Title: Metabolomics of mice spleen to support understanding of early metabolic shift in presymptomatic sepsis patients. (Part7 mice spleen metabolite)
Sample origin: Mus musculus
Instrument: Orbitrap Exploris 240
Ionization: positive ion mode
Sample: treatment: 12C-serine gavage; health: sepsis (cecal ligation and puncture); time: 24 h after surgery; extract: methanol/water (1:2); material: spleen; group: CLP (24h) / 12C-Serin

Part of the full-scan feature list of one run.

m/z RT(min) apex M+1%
582.786 6.73 1.2e6 59
237.123 6.73 1.1e6 -
259.105 6.73 8.5e5 -
275.113 6.73 7.3e5 -
817.434 6.73 5.8e5 56
297.142 6.73 3.8e5 -
817.182 6.73 3.6e5 119
628.664 6.73 3.2e5 108
309.181 6.73 2.8e5 -
654.350 6.73 2.8e5 -
73.065 6.73 2.7e5 -
285.122 6.73 2.6e5 -
654.149 6.73 2.6e5 -
527.314 6.73 2.4e5 -
229.154 6.73 2.0e5 -
378.202 6.74 1.7e6 19
407.265 6.74 8.3e5 23
649.380 6.74 7.7e5 66
318.181 6.74 6.7e5 -
400.184 6.74 6.5e5 18
186.149 6.74 4.9e5 -
306.191 6.74 4.0e5 -
357.214 6.74 3.2e5 -
240.181 6.74 2.9e5 -
578.339 6.74 2.5e5 -
713.422 6.74 2.1e5 -
653.947 6.74 1.8e5 -
490.246 6.75 1.6e6 55
283.126 6.75 4.8e5 -
206.154 6.75 4.5e5 -
492.318 6.75 4.2e5 -
654.833 6.75 2.7e5 -
164.074 6.75 2.6e5 -
209.115 6.75 1.9e5 -
277.121 6.75 1.7e5 -
243.170 6.76 1.1e6 -
273.121 6.76 7.8e5 -
340.260 6.76 5.5e5 -
490.290 6.76 5.3e5 53
123.117 6.76 2.7e5 -
401.276 6.77 7.4e5 17
331.650 6.77 7.4e5 38
180.102 6.77 5.9e5 -
315.105 6.77 5.1e5 -
319.106 6.77 4.5e5 -
662.294 6.77 3.9e5 31
310.150 6.77 3.7e5 -
580.825 6.77 3.5e5 61
496.298 6.77 3.1e5 -
293.123 6.77 2.4e5 -
362.208 6.77 2.1e5 -
143.107 6.77 2.1e5 -
460.276 6.77 2.0e5 -
187.097 6.77 1.7e5 -
605.406 6.78 1.1e6 63
528.790 6.78 8.0e5 62
444.277 6.78 4.5e5 47
309.144 6.78 4.0e5 -
291.134 6.78 4.0e5 -
233.102 6.78 3.6e5 -
403.940 6.78 3.2e5 -
117.091 6.78 3.0e5 -
525.765 6.78 2.6e5 -
572.814 6.80 1.5e6 62
355.138 6.80 8.0e5 -
333.156 6.80 7.6e5 -
193.143 6.80 7.2e5 10
215.125 6.80 4.4e5 -
413.276 6.80 3.7e5 -
414.740 6.80 3.1e5 -
707.420 6.80 2.9e5 -
435.257 6.80 2.8e5 -
423.258 6.80 2.0e5 -
813.201 6.80 1.8e5 -
527.753 6.81 1.2e6 60
347.171 6.81 5.1e5 -
483.964 6.81 4.5e5 -
394.234 6.81 1.9e5 -
88.022 6.81 1.8e5 -
763.195 6.81 1.7e5 -
330.239 6.82 1.6e6 17
295.129 6.82 9.3e5 -
679.876 6.82 4.7e5 75
299.138 6.82 4.5e5 -
387.297 6.82 3.6e5 -
449.790 6.82 3.3e5 57
352.221 6.82 2.8e5 -
188.093 6.82 1.7e5 -
415.303 6.83 8.4e5 -
433.245 6.83 3.8e5 -
660.351 6.83 3.7e5 67
660.601 6.83 3.5e5 -
612.413 6.83 3.1e5 60
296.183 6.83 1.9e5 -
817.182 6.83 1.8e5 -
455.227 6.83 1.8e5 -
880.466 6.83 1.7e5 -
608.385 6.84 1.2e6 30
188.128 6.84 8.8e5 -
316.223 6.84 5.3e5 -
271.108 6.84 5.1e5 -
573.283 6.84 5.0e5 -
595.641 6.84 3.8e5 95
350.207 6.84 2.9e5 -
372.189 6.84 2.6e5 -
125.096 6.84 2.6e5 -
504.302 6.84 2.3e5 -
142.123 6.84 2.1e5 -
210.110 6.85 1.7e6 -
605.120 6.85 9.9e5 -
605.320 6.85 8.1e5 -
290.150 6.85 6.7e5 -
604.919 6.85 6.5e5 -
761.643 6.85 5.7e5 -
761.894 6.85 5.5e5 -
639.328 6.85 4.9e5 -
905.510 6.85 4.8e5 88
605.520 6.85 4.6e5 -
769.625 6.85 3.7e5 -
761.392 6.85 3.6e5 -
153.091 6.85 3.6e5 -
769.376 6.85 3.6e5 -
84.017 6.85 3.4e5 -
232.154 6.85 3.4e5 -
141.091 6.85 3.3e5 -
152.107 6.85 3.2e5 -
214.144 6.85 2.7e5 -
611.336 6.85 2.7e5 112
558.335 6.85 2.7e5 -
84.045 6.85 2.5e5 -
123.080 6.85 2.4e5 -
181.083 6.85 2.4e5 -
202.144 6.85 2.3e5 -
120.081 6.85 2.3e5 -
159.102 6.85 2.3e5 -
762.145 6.85 2.2e5 -
135.080 6.85 2.0e5 -
487.196 6.85 1.9e5 -
775.122 6.85 1.8e5 -
605.721 6.85 1.7e5 -
374.228 6.85 1.6e5 -
602.259 6.86 1.8e6 35
709.623 6.86 1.2e6 -
709.372 6.86 7.1e5 113
675.326 6.86 4.8e5 -
500.356 6.86 3.8e5 -
623.318 6.86 2.7e5 96
302.207 6.86 2.5e5 -
744.428 6.86 1.9e5 -
226.141 6.87 1.3e6 11
155.107 6.87 1.1e6 9
487.259 6.87 8.7e5 61
194.115 6.87 8.2e5 -
342.239 6.87 7.1e5 -
173.117 6.87 5.7e5 -
744.227 6.87 3.2e5 -
693.113 6.87 3.1e5 -
320.160 6.87 2.4e5 -
711.355 6.87 2.2e5 47
744.026 6.87 2.2e5 -
874.476 6.87 2.1e5 -
186.149 6.87 1.9e5 -
652.412 6.88 7.0e5 30
326.709 6.88 4.1e5 -
109.101 6.88 3.8e5 -
534.761 6.88 2.7e5 -
335.223 6.88 2.4e5 -
656.045 6.88 2.1e5 -
316.166 6.90 1.5e6 -
773.907 6.90 1.1e6 60
774.158 6.90 1.1e6 -
773.657 6.90 6.7e5 46
564.642 6.90 4.2e5 105
352.166 6.90 3.5e5 -
846.460 6.90 3.0e5 86
488.637 6.90 3.0e5 -
619.528 6.90 2.7e5 -
364.224 6.90 2.2e5 -
619.728 6.90 1.9e5 -
619.127 6.90 1.7e5 -
787.054 6.90 1.7e5 -
200.128 6.91 1.7e6 -
547.266 6.91 7.9e5 -
675.834 6.91 7.4e5 65
618.815 6.91 4.9e5 28
95.085 6.91 4.2e5 -
140.107 6.91 3.7e5 -
241.068 6.91 3.3e5 -
389.218 6.91 2.2e5 -
564.282 6.92 7.2e5 -
331.163 6.92 6.9e5 -
696.438 6.92 5.0e5 -
348.722 6.92 4.5e5 -
357.236 6.92 3.9e5 -
228.232 6.92 2.2e5 -
583.286 6.92 1.7e5 -
599.355 6.92 1.7e5 -
283.142 6.93 1.7e6 -
608.681 6.93 1.2e6 96
72.081 6.93 9.7e5 -
185.165 6.93 3.2e5 -
548.327 6.93 3.0e5 101
173.081 6.93 2.5e5 -
234.133 6.93 2.0e5 -
318.181 6.94 1.2e6 -
842.831 6.94 8.7e5 -
865.635 6.94 8.3e5 -
865.836 6.94 8.1e5 -
842.428 6.94 7.8e5 -
865.434 6.94 6.1e5 -
825.223 6.94 5.1e5 -
866.035 6.94 4.8e5 -
843.029 6.94 4.7e5 -
679.345 6.94 4.7e5 -
866.238 6.94 4.0e5 -
731.724 6.94 3.9e5 -
865.234 6.94 3.8e5 -
721.364 6.94 3.1e5 -
702.192 6.94 3.1e5 -
701.328 6.94 3.0e5 -
732.393 6.94 2.8e5 -
702.360 6.94 2.5e5 -
848.228 6.94 2.2e5 -
848.428 6.94 2.1e5 -
276.181 6.95 1.3e6 -
766.925 6.95 9.5e5 50
842.630 6.95 9.1e5 -
767.175 6.95 8.5e5 -
365.147 6.95 7.0e5 -
379.249 6.95 6.7e5 -
613.942 6.95 5.9e5 -
613.541 6.95 4.8e5 -
614.143 6.95 4.6e5 -
408.251 6.95 2.2e5 -
498.804 6.95 2.1e5 59
607.723 6.96 1.7e6 -
750.862 6.96 1.7e6 95
608.324 6.96 1.4e6 -
613.742 6.96 8.2e5 -
765.148 6.96 7.8e5 55
608.525 6.96 7.5e5 -
500.910 6.96 7.3e5 96
773.132 6.96 6.1e5 -
84.407 6.96 6.1e5 -
764.897 6.96 4.8e5 139
772.880 6.96 4.7e5 -
294.179 6.96 4.7e5 -
766.675 6.96 4.5e5 41
227.175 6.96 4.2e5 -
115.075 6.96 3.8e5 -
740.463 6.96 3.5e5 -
370.736 6.96 3.5e5 -
272.197 6.96 3.3e5 -
478.266 6.96 2.6e5 -
511.786 6.96 2.3e5 -
811.227 6.96 1.7e5 -
529.921 6.97 1.8e6 79
180.102 6.97 1.1e6 -
933.464 6.97 5.5e5 -
453.344 6.97 4.3e5 -
805.369 6.97 4.0e5 74
933.405 6.97 3.9e5 -
821.337 6.97 3.3e5 68
317.126 6.97 3.3e5 -
933.524 6.97 3.2e5 -
950.835 6.97 2.6e5 -
182.190 6.97 2.6e5 -
88.265 6.97 2.4e5 -
88.321 6.97 2.1e5 -
713.127 6.98 1.8e6 -
247.111 6.98 1.2e6 -
712.877 6.98 1.2e6 116
437.274 6.98 1.2e6 21
713.629 6.98 7.6e5 -
401.262 6.98 7.4e5 47
570.703 6.98 5.8e5 -
682.336 6.98 5.5e5 72
536.337 6.98 4.7e5 -
933.289 6.98 3.4e5 -
570.502 6.98 3.2e5 -
933.346 6.98 3.1e5 -
933.583 6.98 2.4e5 -
571.104 6.98 2.3e5 -
933.640 6.98 2.1e5 -
777.411 6.99 1.2e6 65
777.160 6.99 8.7e5 117
500.344 6.99 6.8e5 -
763.422 6.99 5.4e5 46
622.130 6.99 4.9e5 -
311.142 6.99 4.8e5 -
611.138 6.99 4.1e5 -
610.938 6.99 4.1e5 -
622.331 6.99 4.1e5 -
679.119 6.99 3.8e5 -
763.171 6.99 3.7e5 139
621.930 6.99 3.4e5 -
610.738 6.99 2.8e5 -
436.210 6.99 2.2e5 -
622.531 6.99 2.1e5 -
381.211 6.99 1.9e5 -
320.207 7.01 1.3e6 18
802.663 7.01 4.8e5 60
802.917 7.01 4.7e5 -
757.869 7.01 2.4e5 96
113.060 7.02 1.3e6 -
318.181 7.02 1.2e6 -
801.385 7.02 1.1e6 71
874.971 7.02 1.1e6 88
423.275 7.02 1.0e6 34
219.123 7.02 7.1e5 -
299.110 7.02 4.6e5 -
352.166 7.02 3.4e5 -
252.207 7.02 3.0e5 -
195.099 7.02 2.9e5 -
534.593 7.02 2.6e5 87
772.383 7.02 2.6e5 -
197.078 7.02 2.3e5 -
530.830 7.02 2.3e5 -
727.755 7.02 1.9e5 126
324.190 7.02 1.7e5 -
462.568 7.03 1.4e6 65
763.824 7.03 5.8e5 75
227.212 7.03 5.3e5 -
747.219 7.03 4.7e5 -
829.933 7.03 3.3e5 -
733.213 7.03 3.0e5 -
294.215 7.03 2.9e5 -
691.864 7.03 2.7e5 -
692.114 7.03 2.7e5 -
747.621 7.03 2.7e5 -
819.977 7.03 2.5e5 115
783.467 7.03 2.2e5 -
116.107 7.03 2.1e5 -
819.623 7.03 2.0e5 -
659.150 7.04 1.5e6 -
659.752 7.04 1.3e6 -
747.856 7.04 9.9e5 85
829.431 7.04 6.7e5 -
659.952 7.04 6.7e5 -
549.627 7.04 4.6e5 75
747.420 7.04 4.5e5 -
549.793 7.04 4.4e5 -
829.181 7.04 3.8e5 148
212.176 7.04 3.2e5 -
774.815 7.04 3.1e5 94
767.754 7.04 2.8e5 101
663.747 7.04 2.7e5 -
837.665 7.04 2.6e5 -
378.239 7.04 2.6e5 -
81.986 7.04 2.2e5 -
346.234 7.04 2.1e5 -
316.223 7.04 1.8e5 -
116.986 7.04 1.7e5 -
529.330 7.05 1.7e6 61
445.288 7.05 9.5e5 48
479.229 7.05 8.0e5 26
299.140 7.05 5.4e5 -
276.126 7.05 4.8e5 -
111.117 7.05 3.3e5 -
158.118 7.05 2.4e5 -
69.070 7.05 2.3e5 -
501.211 7.05 2.2e5 -
203.121 7.06 5.5e5 -
342.238 7.06 5.4e5 -
803.860 7.06 3.1e5 -
213.110 7.06 2.9e5 -
141.091 7.06 2.6e5 -
803.664 7.06 2.2e5 -
630.929 7.07 1.3e6 -
631.129 7.07 1.1e6 -
467.301 7.07 1.0e6 42
630.728 7.07 8.1e5 -
631.330 7.07 6.6e5 -
453.344 7.07 4.5e5 -
793.904 7.07 2.8e5 -
803.960 7.07 2.3e5 -
730.875 7.07 2.3e5 -
325.222 7.07 2.1e5 -
201.112 7.07 1.8e5 -
311.142 7.08 6.9e5 -
766.056 7.08 5.2e5 -
765.889 7.08 3.7e5 134
919.067 7.08 3.6e5 -
918.867 7.08 3.3e5 -
919.468 7.08 3.1e5 -
881.979 7.08 2.6e5 -
772.515 7.08 2.0e5 -
165.091 7.08 1.9e5 -
846.066 7.09 1.7e6 -
845.866 7.09 1.6e6 -
769.152 7.09 1.5e6 -
769.061 7.09 1.3e6 -
770.517 7.09 1.2e6 -
846.167 7.09 1.1e6 25
769.335 7.09 1.1e6 -
845.766 7.09 1.0e6 109
489.315 7.09 1.0e6 45
705.140 7.09 7.6e5 38
769.425 7.09 7.5e5 -
770.608 7.09 6.9e5 -
